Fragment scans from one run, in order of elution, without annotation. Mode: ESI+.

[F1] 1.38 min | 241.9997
**m (10-50%)** 134.9987 153.0093 162.9936
**s (above 50% of base peak)** 190.9886 218.9835

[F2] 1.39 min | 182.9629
**w (below 10%)** 105.0028 116.9879
**m (10-50%)** 144.9830 153.0093
**s (above 50% of base peak)** 134.9986 162.9936

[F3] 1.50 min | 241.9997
**m (10-50%)** 134.9989 153.0096 162.9939
**s (above 50% of base peak)** 190.9889 218.9839

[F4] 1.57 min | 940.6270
**m (10-50%)** 258.8988 276.8729 290.8446 348.8164 426.8225 765.4862 874.2634
**s (above 50% of base peak)** 122.9241 206.8854 274.8732

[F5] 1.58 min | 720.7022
**w (below 10%)** 332.8395 348.8170 438.7367
**m (10-50%)** 122.9239 196.8676 214.8396 264.8556 280.8294 298.8021
**s (above 50% of base peak)** 212.8421

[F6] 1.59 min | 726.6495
**m (10-50%)** 122.9240 212.8419 214.8401 338.7996 370.7473 388.7195 390.7175 422.7617 438.7342
**s (above 50% of base peak)** 354.7735

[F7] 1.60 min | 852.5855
**w (below 10%)** 122.9239 380.7655
**m (10-50%)** 296.8035 348.8174 364.7908
**s (above 50% of base peak)** 212.8419 280.8296

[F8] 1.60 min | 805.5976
**w (below 10%)** 264.8563 280.8299 282.8284 350.8148 512.6802 596.6405
**m (10-50%)** 122.9241 212.8420 214.8399
**s (above 50% of base peak)** 386.7216

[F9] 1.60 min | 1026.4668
**w (below 10%)** 214.8396 811.5346
**m (10-50%)** 122.9241 212.8422 354.7735 386.7206 522.6922
**s (above 50% of base peak)** 370.7474 438.7359 454.7083

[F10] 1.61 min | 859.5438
**m (10-50%)** 122.9239 354.7734 356.7706 386.7213 388.7196 438.7361 440.7313 454.7068
**s (above 50% of base peak)** 370.7474 372.7451

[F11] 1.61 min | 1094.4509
**m (10-50%)** 274.8724 354.7728 364.7931 370.7462 395.2977 438.7329 500.7645 516.7415
**s (above 50% of base peak)** 122.9241 206.8854

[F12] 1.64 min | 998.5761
**w (below 10%)** 258.9006 292.9345 358.8286
**m (10-50%)** 190.9118 208.9721
**s (above 50% of base peak)** 122.9241 206.8856 274.8731 290.8471

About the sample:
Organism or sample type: Sorghum bicolor
MS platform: Orbitrap Fusion
Study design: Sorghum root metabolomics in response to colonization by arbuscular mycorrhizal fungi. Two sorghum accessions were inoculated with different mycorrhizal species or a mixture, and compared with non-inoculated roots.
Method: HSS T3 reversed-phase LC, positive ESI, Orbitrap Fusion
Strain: accession PI29
Material: root
Title: Sorghum Root Metabolomics
Keywords: Sorghum, root, plant
